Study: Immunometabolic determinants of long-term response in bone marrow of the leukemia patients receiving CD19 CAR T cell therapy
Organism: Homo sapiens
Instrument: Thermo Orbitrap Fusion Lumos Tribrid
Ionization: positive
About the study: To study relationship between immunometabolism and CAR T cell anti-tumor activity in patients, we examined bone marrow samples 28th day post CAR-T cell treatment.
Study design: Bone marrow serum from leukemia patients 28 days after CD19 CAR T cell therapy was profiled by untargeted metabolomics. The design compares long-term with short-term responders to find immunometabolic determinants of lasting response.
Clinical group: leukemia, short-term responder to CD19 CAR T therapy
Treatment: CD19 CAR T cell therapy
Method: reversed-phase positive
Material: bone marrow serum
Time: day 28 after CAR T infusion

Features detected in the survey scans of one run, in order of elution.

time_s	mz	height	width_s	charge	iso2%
313	573.6739	2.8e6	2	-	-
313	573.8745	1.4e6	2	-	-
313	409.7690	1.2e6	2	-	-
313	716.3393	1.2e6	2	2	-
313	122.0964	1.1e6	7	-	-
313	409.9120	7.7e5	2	-	-
313	409.6257	7.4e5	2	-	-
313	716.0889	6.9e5	2	1	-
315	126.1364	9.8e5	7	-	-
316	240.1020	6.3e5	3	1	-
316	211.1077	6.2e5	3	-	-
317	468.9470	2.0e6	3	2	-
317	459.6002	1.2e6	2	-	-
317	624.9267	6.7e5	3	3	-
318	140.9820	2.1e6	3	-	-
318	469.1977	1.8e6	2	-	-
318	290.1601	6.7e5	2	-	-
318	162.9981	2.4e6	13	-	-
318	311.1240	1.6e6	2	1	-
318	139.9872	6.3e5	11	1	-
319	467.5974	1.1e6	3	2	-
320	281.1476	1.8e6	2	2	-
320	574.1291	8.1e5	2	-	-
321	167.9770	4.6e6	121	-	-
321	153.9978	1.7e6	125	-	-
321	125.9862	1.6e6	13	-	-
321	130.0079	1.4e6	4	-	-
321	128.9507	1.3e6	74	-	-
321	126.1365	1.0e6	9	-	-
321	130.9664	7.4e5	7	-	-
321	113.9637	2.5e6	13	-	-
321	140.9820	2.2e6	3	-	-
321	154.9693	5.7e5	23	-	-
323	541.0942	1.7e6	2	-	-
323	540.9272	1.5e6	2	3	-
323	649.1116	9.3e5	2	-	-
323	540.7600	7.8e5	2	-	-
323	648.9111	7.5e5	2	-	-
323	463.7958	7.1e5	2	-	-
323	648.7105	6.7e5	2	-	-
323	151.0965	6.6e5	162	-	-
323	258.0907	2.3e6	3	1	-
323	669.3006	8.5e5	2	-	-
324	535.4414	4.1e6	2	-	-
324	535.6419	3.2e6	2	-	-
324	535.2410	2.5e6	2	1	-
324	535.8423	1.5e6	2	-	-
324	446.3692	1.5e6	2	3	-
324	446.2020	1.3e6	2	3	-
324	582.2286	1.1e6	2	3	-
324	669.0498	8.1e5	2	2	-
324	536.0426	6.9e5	2	-	-
324	668.7991	6.1e5	2	-	-
324	145.0352	6.0e5	25	-	-
325	130.0079	1.3e6	6	1	-
325	113.9636	2.3e6	6	-	-
325	290.1601	6.0e5	3	-	-
326	162.9982	2.8e6	8	-	-
326	139.9872	5.9e5	11	-	-
327	232.1545	2.3e6	3	-	-
329	125.0309	7.1e5	2	-	-
329	134.0599	1.1e6	2	1	-
329	136.5389	9.0e5	2	-	-
330	250.0190	4.8e6	3	1	15
330	411.0669	3.1e6	3	1	-
330	125.0310	1.4e6	3	-	-
330	260.0033	1.1e6	3	1	-
330	251.9954	1.0e6	3	-	-
330	413.7010	1.0e6	2	2	-
330	278.0138	9.4e5	3	-	-
330	236.0232	9.3e5	4	-	-
330	402.0511	7.6e5	3	-	-
330	180.0495	7.3e5	3	-	-
330	268.9981	7.2e5	3	-	-
330	385.0675	7.2e5	3	-	-
330	268.0396	7.0e5	3	-	-
330	145.5443	6.9e5	3	-	-
330	301.0301	5.9e5	3	-	-
330	327.9963	5.8e5	4	-	-
330	174.0526	3.9e6	3	1	-
330	134.0600	1.7e6	2	1	-
330	246.5758	1.4e6	3	-	-
330	171.0440	1.4e6	3	2	-
330	126.1364	1.3e6	9	-	-
330	109.0522	8.7e5	3	-	-
330	383.0718	8.5e5	3	-	-
330	134.0363	6.7e5	3	-	-
330	151.0633	6.6e5	3	-	-
330	563.7448	5.8e5	2	-	-
331	130.0079	1.3e6	2	-	-
331	125.9862	1.3e6	3	-	-
332	140.9820	1.7e6	7	-	-
332	116.9661	1.1e6	5	-	-
332	120.0235	6.1e5	4	-	-
333	113.9636	2.2e6	7	-	-
333	232.1545	3.6e6	3	1	-
334	220.1181	1.2e6	2	-	-
334	141.9586	1.3e6	4	-	-
334	279.0204	8.3e5	2	-	-
335	312.1305	6.6e5	2	-	-
